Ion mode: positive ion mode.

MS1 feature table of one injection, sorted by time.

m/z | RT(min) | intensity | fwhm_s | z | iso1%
365.285 | 15.65 | 5.1e1 | 7 | - | -
516.450 | 15.66 | 1.4e2 | 7 | - | -
481.449 | 15.66 | 1.4e2 | 14 | - | -
585.502 | 15.66 | 9.9e1 | 11 | - | -
621.604 | 15.66 | 9.3e1 | 17 | - | -
474.401 | 15.66 | 8.5e1 | 8 | - | -
485.491 | 15.66 | 8.4e1 | 17 | - | -
670.606 | 15.66 | 8.1e1 | 5 | - | -
412.382 | 15.66 | 6.8e1 | 12 | - | -
625.641 | 15.66 | 6.5e1 | 13 | - | -
407.338 | 15.66 | 6.3e1 | 25 | - | -
286.913 | 15.66 | 3.4e1 | 3 | - | -
338.343 | 15.67 | 1.6e2 | 15 | 1 | 28
515.424 | 15.67 | 8.8e1 | 11 | - | -
647.631 | 15.67 | 6.8e1 | 5 | - | -
686.652 | 15.67 | 6.4e1 | 6 | - | -
625.543 | 15.67 | 5.6e1 | 6 | - | -
703.543 | 15.67 | 5.1e1 | 9 | - | -
313.912 | 15.67 | 3.5e1 | 7 | - | -
834.606 | 15.67 | 3.4e1 | 4 | - | -
553.541 | 15.68 | 1.6e2 | 9 | - | -
650.646 | 15.68 | 1.2e2 | 8 | - | -
527.530 | 15.68 | 1.1e2 | 11 | - | -
439.399 | 15.68 | 8.3e1 | 5 | - | -
473.366 | 15.68 | 7.9e1 | 9 | - | -
583.500 | 15.68 | 6.9e1 | 4 | - | -
471.362 | 15.68 | 6.2e1 | 14 | - | -
673.637 | 15.68 | 5.2e1 | 6 | - | -
616.452 | 15.68 | 5.0e1 | 4 | - | -
351.270 | 15.68 | 4.6e1 | 3 | - | -
406.334 | 15.68 | 4.4e1 | 7 | - | -
691.676 | 15.68 | 4.4e1 | 6 | - | -
385.351 | 15.68 | 3.8e1 | 5 | - | -
656.588 | 15.69 | 1.0e2 | 5 | - | -
629.573 | 15.69 | 8.4e1 | 6 | - | -
394.349 | 15.69 | 7.2e1 | 7 | - | -
354.291 | 15.69 | 5.5e1 | 4 | - | -
655.586 | 15.69 | 5.5e1 | 6 | - | -
619.434 | 15.69 | 5.2e1 | 7 | - | -
583.595 | 15.69 | 5.2e1 | 4 | - | -
381.333 | 15.69 | 3.7e1 | 5 | - | -
453.785 | 15.69 | 3.6e1 | 7 | - | -
582.584 | 15.69 | 1.6e2 | 23 | - | -
366.320 | 15.69 | 8.5e1 | 7 | - | -
499.393 | 15.69 | 6.4e1 | 7 | - | -
598.630 | 15.69 | 4.8e1 | 3 | - | -
458.470 | 15.69 | 4.4e1 | 6 | - | -
291.255 | 15.69 | 4.1e1 | 3 | - | -
302.903 | 15.69 | 3.8e1 | 12 | - | -
446.360 | 15.70 | 8.6e1 | 3 | - | -
353.292 | 15.70 | 4.5e1 | 11 | - | -
730.560 | 15.70 | 3.4e1 | 3 | - | -
491.437 | 15.71 | 1.2e2 | 8 | - | -
557.466 | 15.71 | 1.1e2 | 8 | - | -
654.597 | 15.71 | 9.0e1 | 3 | - | -
437.376 | 15.71 | 9.0e1 | 8 | - | -
668.598 | 15.71 | 8.9e1 | 3 | - | -
644.487 | 15.71 | 6.1e1 | 5 | - | -
457.349 | 15.71 | 6.0e1 | 6 | - | -
406.342 | 15.71 | 4.9e1 | 11 | - | -
744.576 | 15.71 | 4.9e1 | 3 | - | -
431.334 | 15.71 | 4.6e1 | 5 | - | -
505.451 | 15.72 | 1.3e2 | 55 | - | -
411.363 | 15.72 | 8.5e1 | 11 | - | -
485.484 | 15.72 | 8.1e1 | 19 | - | -
486.504 | 15.72 | 6.8e1 | 7 | - | -
682.610 | 15.72 | 6.7e1 | 4 | - | -
624.535 | 15.72 | 6.3e1 | 3 | - | -
429.317 | 15.72 | 6.1e1 | 11 | - | -
639.655 | 15.72 | 5.9e1 | 3 | - | -
577.390 | 15.72 | 4.3e1 | 4 | - | -
418.338 | 15.72 | 3.6e1 | 7 | - | -
410.357 | 15.73 | 1.6e2 | 72 | - | -
502.428 | 15.73 | 1.3e2 | 18 | - | -
599.525 | 15.73 | 9.3e1 | 17 | - | -
391.294 | 15.73 | 7.4e1 | 12 | - | -
672.525 | 15.73 | 6.7e1 | 3 | - | -
458.360 | 15.73 | 6.6e1 | 8 | - | -
398.367 | 15.73 | 6.0e1 | 26 | - | -
570.596 | 15.73 | 4.5e1 | 8 | - | -
726.499 | 15.73 | 3.8e1 | 5 | - | -
479.428 | 15.74 | 1.3e2 | 8 | - | -
445.332 | 15.74 | 1.2e2 | 6 | - | -
610.619 | 15.74 | 1.2e2 | 33 | - | -
141.964 | 15.74 | 1.1e2 | 5 | - | -
623.621 | 15.74 | 9.5e1 | 11 | - | -
351.278 | 15.74 | 4.4e1 | 6 | - | -
885.548 | 15.74 | 3.5e1 | 4 | - | -
533.480 | 15.75 | 1.6e2 | 10 | - | -
531.448 | 15.75 | 1.5e2 | 5 | - | -
666.671 | 15.75 | 7.5e1 | 4 | - | -
499.401 | 15.75 | 7.3e1 | 6 | - | -
516.449 | 15.75 | 1.5e2 | 25 | - | -
670.601 | 15.75 | 1.0e2 | 4 | - | -
422.371 | 15.75 | 1.0e2 | 28 | - | -
273.171 | 15.75 | 4.8e1 | 6 | - | -
414.398 | 15.75 | 4.8e1 | 15 | - | -
286.910 | 15.75 | 4.6e1 | 20 | - | -
545.475 | 15.76 | 1.3e2 | 13 | - | -
543.451 | 15.76 | 1.1e2 | 8 | - | -
664.653 | 15.76 | 1.1e2 | 24 | - | -
678.665 | 15.76 | 9.7e1 | 4 | - | -
514.438 | 15.76 | 9.5e1 | 6 | - | -
515.433 | 15.76 | 8.1e1 | 8 | - | -
443.344 | 15.76 | 7.5e1 | 5 | - | -
611.624 | 15.76 | 6.1e1 | 6 | - | -
353.288 | 15.76 | 6.0e1 | 7 | - | -
555.457 | 15.76 | 5.9e1 | 5 | - | -
702.681 | 15.76 | 5.7e1 | 8 | - | -
704.697 | 15.76 | 4.9e1 | 5 | - | -
336.295 | 15.76 | 4.5e1 | 4 | - | -
632.601 | 15.77 | 1.6e2 | 25 | - | -
631.590 | 15.77 | 8.4e1 | 9 | - | -
528.542 | 15.77 | 7.5e1 | 8 | - | -
583.486 | 15.77 | 6.6e1 | 5 | - | -
415.296 | 15.77 | 6.4e1 | 4 | - | -
669.591 | 15.77 | 5.8e1 | 4 | - | -
432.350 | 15.77 | 5.2e1 | 10 | - | -
921.717 | 15.77 | 4.3e1 | 4 | - | -
375.272 | 15.77 | 4.2e1 | 3 | - | -
702.541 | 15.78 | 1.3e2 | 13 | 1 | 48
619.581 | 15.78 | 1.1e2 | 6 | - | -
640.579 | 15.78 | 1.0e2 | 4 | - | -
474.406 | 15.78 | 9.3e1 | 6 | - | -
663.644 | 15.78 | 8.7e1 | 12 | - | -
434.366 | 15.78 | 8.0e1 | 5 | - | -
472.474 | 15.78 | 6.8e1 | 7 | - | -
659.504 | 15.78 | 6.0e1 | 7 | - | -
393.320 | 15.78 | 5.2e1 | 12 | - | -
656.574 | 15.79 | 1.4e2 | 6 | - | -
489.405 | 15.79 | 1.1e2 | 5 | - | -
411.358 | 15.79 | 9.2e1 | 7 | - | -
397.347 | 15.79 | 6.9e1 | 10 | - | -
542.563 | 15.79 | 6.5e1 | 11 | - | -
419.331 | 15.79 | 6.5e1 | 12 | - | -
471.476 | 15.79 | 5.4e1 | 4 | - | -
273.174 | 15.79 | 4.6e1 | 6 | - | -
102.094 | 15.79 | 3.6e1 | 6 | - | -
646.614 | 15.80 | 1.4e2 | 12 | - | -
475.397 | 15.80 | 1.0e2 | 16 | - | -
527.427 | 15.80 | 9.6e1 | 17 | - | -
645.602 | 15.80 | 8.8e1 | 16 | - | -
442.435 | 15.80 | 7.9e1 | 9 | - | -
649.636 | 15.80 | 7.8e1 | 8 | - | -
610.514 | 15.80 | 6.8e1 | 3 | - | -
541.445 | 15.80 | 6.7e1 | 7 | - | -
471.368 | 15.80 | 5.8e1 | 11 | - | -
738.656 | 15.80 | 5.2e1 | 4 | - | -
637.535 | 15.80 | 4.8e1 | 6 | - | -
409.925 | 15.80 | 4.8e1 | 4 | - | -
392.312 | 15.80 | 4.6e1 | 5 | - | -
444.340 | 15.80 | 4.6e1 | 7 | - | -
397.212 | 15.80 | 1.3e2 | 5 | 1 | 38
660.624 | 15.80 | 1.2e2 | 2 | - | -
684.601 | 15.80 | 1.1e2 | 9 | - | -
654.573 | 15.80 | 1.0e2 | 4 | - | -
609.604 | 15.80 | 9.1e1 | 10 | - | -
338.346 | 15.80 | 9.1e1 | 4 | - | -
433.350 | 15.80 | 8.9e1 | 33 | - | -
499.394 | 15.80 | 7.7e1 | 3 | - | -
409.352 | 15.80 | 7.3e1 | 13 | - | -
420.358 | 15.80 | 6.0e1 | 6 | - | -
716.547 | 15.80 | 5.4e1 | 16 | - | -
706.711 | 15.80 | 4.4e1 | 6 | - | -
431.337 | 15.80 | 4.2e1 | 3 | - | -
395.344 | 15.80 | 4.2e1 | 15 | - | -
424.377 | 15.81 | 1.4e2 | 5 | - | -
447.362 | 15.81 | 1.2e2 | 23 | - | -
585.494 | 15.81 | 1.1e2 | 5 | - | -
459.360 | 15.81 | 1.0e2 | 22 | - | -
623.627 | 15.81 | 8.1e1 | 4 | - | -
611.516 | 15.81 | 5.6e1 | 3 | - | -
354.189 | 15.81 | 4.4e1 | 4 | - | -
413.267 | 15.81 | 4.4e1 | 4 | - | -
730.695 | 15.81 | 3.9e1 | 4 | - | -
424.374 | 15.82 | 1.6e2 | 11 | - | -
406.934 | 15.82 | 1.5e2 | 8 | - | -
450.403 | 15.82 | 1.4e2 | 26 | - | -
648.636 | 15.82 | 1.4e2 | 10 | - | -
423.356 | 15.82 | 1.3e2 | 15 | - | -
451.390 | 15.82 | 1.1e2 | 4 | - | -
462.402 | 15.82 | 1.1e2 | 35 | - | -
410.926 | 15.82 | 1.1e2 | 7 | - | -
473.379 | 15.82 | 9.1e1 | 5 | - | -
443.338 | 15.82 | 8.8e1 | 21 | - | -
677.670 | 15.82 | 6.1e1 | 5 | - | -
354.198 | 15.82 | 5.7e1 | 4 | - | -
149.028 | 15.82 | 5.4e1 | 57 | - | -
407.931 | 15.82 | 5.0e1 | 4 | - | -
722.629 | 15.82 | 4.5e1 | 5 | - | -
322.296 | 15.82 | 3.6e1 | 7 | - | -
529.433 | 15.83 | 1.5e2 | 10 | - | -
559.491 | 15.83 | 1.5e2 | 46 | - | -
479.433 | 15.83 | 1.4e2 | 18 | - | -
454.429 | 15.83 | 1.4e2 | 4 | - | -
541.547 | 15.83 | 1.2e2 | 18 | - | -
463.396 | 15.83 | 1.2e2 | 13 | - | -
607.594 | 15.83 | 1.2e2 | 10 | - | -
599.516 | 15.83 | 1.1e2 | 7 | - | -
515.425 | 15.83 | 1.1e2 | 11 | - | -
672.618 | 15.83 | 1.1e2 | 6 | - | -
633.600 | 15.83 | 1.0e2 | 19 | - | -
698.611 | 15.83 | 9.9e1 | 10 | - | -
421.352 | 15.83 | 9.7e1 | 26 | - | -
643.566 | 15.83 | 9.7e1 | 5 | - | -
658.621 | 15.83 | 9.7e1 | 12 | - | -
514.532 | 15.83 | 8.6e1 | 19 | - | -
338.340 | 15.83 | 8.0e1 | 11 | - | -
394.349 | 15.83 | 7.6e1 | 7 | - | -
365.288 | 15.83 | 6.9e1 | 12 | - | -
407.337 | 15.83 | 6.2e1 | 6 | - | -
754.656 | 15.83 | 5.7e1 | 4 | - | -
744.575 | 15.83 | 5.4e1 | 9 | - | -
747.564 | 15.83 | 5.3e1 | 4 | - | -
351.267 | 15.83 | 4.6e1 | 4 | - | -
788.593 | 15.83 | 3.9e1 | 4 | - | -
584.503 | 15.84 | 1.6e2 | 5 | - | -
642.577 | 15.84 | 1.4e2 | 11 | - | -
465.412 | 15.84 | 1.3e2 | 39 | - | -
514.430 | 15.84 | 8.4e1 | 5 | - | -
460.384 | 15.84 | 8.0e1 | 28 | - | -
455.433 | 15.84 | 7.9e1 | 5 | - | -
625.637 | 15.84 | 6.7e1 | 8 | - | -
678.683 | 15.84 | 6.4e1 | 5 | - | -
920.710 | 15.84 | 5.8e1 | 9 | - | -
313.242 | 15.84 | 5.6e1 | 12 | - | -
444.451 | 15.84 | 4.0e1 | 8 | - | -
601.540 | 15.85 | 1.2e2 | 13 | - | -
595.594 | 15.85 | 1.2e2 | 3 | - | -
499.501 | 15.85 | 1.1e2 | 18 | - | -
513.516 | 15.85 | 1.0e2 | 55 | - | -
501.410 | 15.85 | 9.1e1 | 17 | - | -
485.491 | 15.85 | 8.7e1 | 17 | - | -
380.321 | 15.85 | 7.8e1 | 6 | - | -
486.495 | 15.85 | 6.8e1 | 8 | - | -
660.501 | 15.85 | 6.1e1 | 3 | - | -
655.564 | 15.85 | 6.1e1 | 8 | - | -
665.671 | 15.85 | 5.6e1 | 5 | - | -
639.661 | 15.85 | 5.3e1 | 5 | - | -
704.529 | 15.85 | 5.2e1 | 3 | - | -
273.169 | 15.85 | 5.2e1 | 3 | - | -
457.461 | 15.85 | 4.7e1 | 7 | - | -
430.328 | 15.85 | 3.8e1 | 6 | - | -
519.467 | 15.86 | 1.5e2 | 24 | - | -
605.573 | 15.86 | 1.4e2 | 24 | - | -
437.382 | 15.86 | 1.0e2 | 15 | - | -
556.577 | 15.86 | 7.8e1 | 7 | - | -
708.625 | 15.86 | 4.0e1 | 2 | - | -
505.444 | 15.86 | 1.4e2 | 4 | - | -
476.419 | 15.86 | 1.4e2 | 78 | - | -
503.427 | 15.86 | 1.2e2 | 16 | - | -
487.378 | 15.86 | 1.1e2 | 7 | - | -
469.445 | 15.86 | 9.8e1 | 4 | - | -
357.261 | 15.86 | 8.9e1 | 6 | - | -
408.358 | 15.86 | 7.9e1 | 7 | - | -
568.460 | 15.86 | 7.7e1 | 6 | - | -
661.632 | 15.86 | 7.6e1 | 5 | - | -
455.348 | 15.86 | 7.1e1 | 7 | 1 | 48
700.543 | 15.86 | 6.0e1 | 5 | - | -
663.460 | 15.86 | 5.4e1 | 9 | - | -
444.351 | 15.86 | 5.2e1 | 8 | - | -
730.566 | 15.86 | 4.9e1 | 7 | - | -
406.343 | 15.86 | 4.3e1 | 3 | - | -
628.566 | 15.87 | 1.5e2 | 10 | - | -
603.558 | 15.87 | 1.5e2 | 34 | - | -
662.642 | 15.87 | 1.4e2 | 24 | - | -
543.448 | 15.87 | 1.1e2 | 16 | - | -
585.500 | 15.87 | 1.1e2 | 4 | - | -
635.617 | 15.87 | 1.1e2 | 45 | - | -
688.648 | 15.87 | 9.5e1 | 7 | - | -
572.428 | 15.87 | 9.1e1 | 4 | - | -
726.639 | 15.87 | 8.6e1 | 5 | - | -
377.301 | 15.87 | 7.5e1 | 6 | - | -
713.641 | 15.87 | 4.4e1 | 3 | - | -
615.526 | 15.88 | 1.5e2 | 12 | - | -
495.469 | 15.88 | 1.5e2 | 3 | - | -
436.387 | 15.88 | 1.2e2 | 81 | - | -
366.320 | 15.88 | 9.2e1 | 7 | - | -
611.609 | 15.88 | 8.0e1 | 4 | - | -
458.363 | 15.88 | 5.6e1 | 6 | - | -
714.675 | 15.88 | 4.6e1 | 4 | - | -
660.487 | 15.88 | 4.5e1 | 6 | - | -
381.322 | 15.88 | 4.4e1 | 9 | - | -
678.246 | 15.88 | 3.6e1 | 3 | - | -
491.427 | 15.89 | 1.3e2 | 17 | - | -
920.701 | 15.89 | 5.7e1 | 13 | - | -
327.261 | 15.89 | 3.7e1 | 5 | - | -
486.403 | 15.90 | 8.6e1 | 4 | - | -
472.377 | 15.90 | 7.0e1 | 18 | - | -
570.588 | 15.90 | 7.0e1 | 18 | - | -
336.295 | 15.90 | 4.3e1 | 13 | - | -
405.327 | 15.90 | 4.1e1 | 6 | - | -
494.807 | 15.90 | 3.9e1 | 6 | - | -
493.449 | 15.91 | 1.5e2 | 21 | - | -
660.626 | 15.91 | 1.3e2 | 4 | - | -
435.366 | 15.91 | 1.2e2 | 30 | - | -
668.604 | 15.91 | 7.4e1 | 5 | - | -
583.486 | 15.91 | 7.3e1 | 8 | - | -
428.406 | 15.91 | 6.4e1 | 7 | - | -
577.397 | 15.91 | 4.3e1 | 4 | - | -
457.451 | 15.91 | 4.2e1 | 5 | - | -
382.333 | 15.91 | 3.8e1 | 7 | - | -
593.572 | 15.91 | 1.6e2 | 12 | - | -
613.537 | 15.91 | 1.2e2 | 22 | - | -
469.452 | 15.91 | 8.6e1 | 9 | - | -
409.353 | 15.91 | 7.2e1 | 4 | - | -
682.613 | 15.91 | 7.1e1 | 4 | - | -
427.388 | 15.91 | 6.7e1 | 2 | - | -
442.429 | 15.91 | 6.6e1 | 6 | - | -
429.314 | 15.91 | 6.0e1 | 3 | - | -
716.687 | 15.91 | 5.8e1 | 3 | - | -
149.026 | 15.91 | 5.4e1 | 13 | - | -
413.378 | 15.91 | 5.0e1 | 5 | - | -
481.444 | 15.92 | 1.4e2 | 3 | - | -
571.473 | 15.92 | 1.3e2 | 6 | - | -
601.533 | 15.92 | 1.3e2 | 10 | - | -
512.412 | 15.92 | 1.2e2 | 7 | - | -
527.532 | 15.92 | 1.1e2 | 19 | - | -
397.341 | 15.92 | 8.5e1 | 9 | - | -
443.332 | 15.92 | 8.3e1 | 8 | - | -
486.500 | 15.92 | 5.8e1 | 5 | - | -
393.321 | 15.92 | 5.2e1 | 4 | - | -
355.293 | 15.92 | 4.5e1 | 12 | - | -
605.564 | 15.93 | 1.6e2 | 3 | - | -
542.442 | 15.93 | 1.6e2 | 14 | - | -
598.520 | 15.93 | 1.6e2 | 20 | - | -
642.579 | 15.93 | 1.4e2 | 5 | - | -
573.508 | 15.93 | 1.4e2 | 8 | - | -
459.355 | 15.93 | 1.1e2 | 7 | - | -
421.351 | 15.93 | 9.7e1 | 36 | - | -
411.355 | 15.93 | 8.6e1 | 7 | - | -
629.581 | 15.93 | 8.5e1 | 6 | - | -
500.507 | 15.93 | 6.6e1 | 5 | - | -
541.438 | 15.93 | 6.5e1 | 4 | - | -
645.608 | 15.93 | 6.4e1 | 5 | - | -
471.471 | 15.93 | 4.7e1 | 9 | - | -
484.485 | 15.94 | 1.5e2 | 29 | - | -
650.641 | 15.94 | 1.5e2 | 21 | - | -
437.374 | 15.94 | 1.2e2 | 21 | - | -
502.436 | 15.94 | 1.1e2 | 5 | - | -
448.385 | 15.94 | 9.5e1 | 50 | - | -
515.431 | 15.94 | 9.3e1 | 5 | - | -
654.582 | 15.94 | 9.1e1 | 4 | - | -
474.400 | 15.94 | 9.0e1 | 14 | - | -
623.626 | 15.94 | 8.9e1 | 3 | - | -
501.403 | 15.94 | 7.7e1 | 5 | - | -
377.296 | 15.94 | 7.2e1 | 5 | - | -
407.344 | 15.94 | 5.9e1 | 3 | - | -
653.546 | 15.94 | 5.2e1 | 4 | - | -
472.480 | 15.94 | 4.4e1 | 3 | - | -
731.585 | 15.94 | 3.9e1 | 7 | - | -
703.674 | 15.94 | 3.6e1 | 3 | - | -
491.432 | 15.95 | 1.2e2 | 3 | - | -
357.266 | 15.95 | 9.4e1 | 5 | - | -
513.406 | 15.95 | 8.7e1 | 4 | - | -
651.656 | 15.95 | 6.7e1 | 10 | - | -
352.302 | 15.95 | 6.3e1 | 4 | - | -
638.533 | 15.95 | 5.7e1 | 4 | - | -
432.359 | 15.95 | 5.6e1 | 9 | - | -
720.719 | 15.95 | 3.7e1 | 7 | - | -
589.543 | 15.96 | 1.5e2 | 5 | - | -
487.386 | 15.96 | 1.2e2 | 2 | - | -
668.598 | 15.96 | 1.0e2 | 6 | - | -
661.642 | 15.96 | 6.9e1 | 5 | - | -
555.458 | 15.96 | 6.0e1 | 7 | - | -
472.489 | 15.96 | 5.4e1 | 6 | - | -
921.704 | 15.96 | 4.5e1 | 11 | - | -
102.093 | 15.96 | 3.9e1 | 8 | - | -
545.478 | 15.97 | 1.4e2 | 5 | - | -
464.421 | 15.97 | 1.3e2 | 5 | - | -
664.662 | 15.97 | 1.1e2 | 9 | - | -
489.418 | 15.97 | 1.1e2 | 5 | - | -
631.587 | 15.97 | 9.7e1 | 7 | - | -
569.460 | 15.97 | 8.7e1 | 4 | - | -
409.356 | 15.97 | 7.3e1 | 24 | - | -
392.320 | 15.97 | 6.4e1 | 2 | - | -
675.643 | 15.97 | 6.2e1 | 4 | - | -
619.444 | 15.97 | 5.8e1 | 7 | - | -
355.297 | 15.97 | 5.2e1 | 7 | - | -
726.496 | 15.97 | 4.2e1 | 4 | - | -
389.285 | 15.97 | 4.2e1 | 4 | - | -
481.449 | 15.97 | 1.2e2 | 8 | - | -
638.649 | 15.97 | 1.1e2 | 8 | - | -
643.562 | 15.97 | 8.6e1 | 5 | - | -
645.597 | 15.97 | 7.7e1 | 2 | - | -
677.668 | 15.97 | 6.6e1 | 5 | - | -
393.331 | 15.97 | 6.5e1 | 5 | - | -
702.678 | 15.97 | 6.5e1 | 10 | - | -
243.888 | 15.97 | 6.2e1 | 23 | - | -
395.339 | 15.97 | 4.1e1 | 8 | - | -
610.185 | 15.97 | 4.0e1 | 4 | - | -
402.291 | 15.97 | 4.0e1 | 3 | - | -
418.335 | 15.97 | 3.8e1 | 7 | - | -
351.270 | 15.97 | 3.4e1 | 2 | - | -
495.461 | 15.98 | 1.6e2 | 46 | - | -
488.410 | 15.98 | 1.2e2 | 35 | - | -
500.414 | 15.98 | 7.9e1 | 24 | - | -
486.403 | 15.98 | 7.8e1 | 4 | - | -
680.694 | 15.98 | 5.9e1 | 4 | - | -
414.406 | 15.98 | 4.6e1 | 9 | - | -
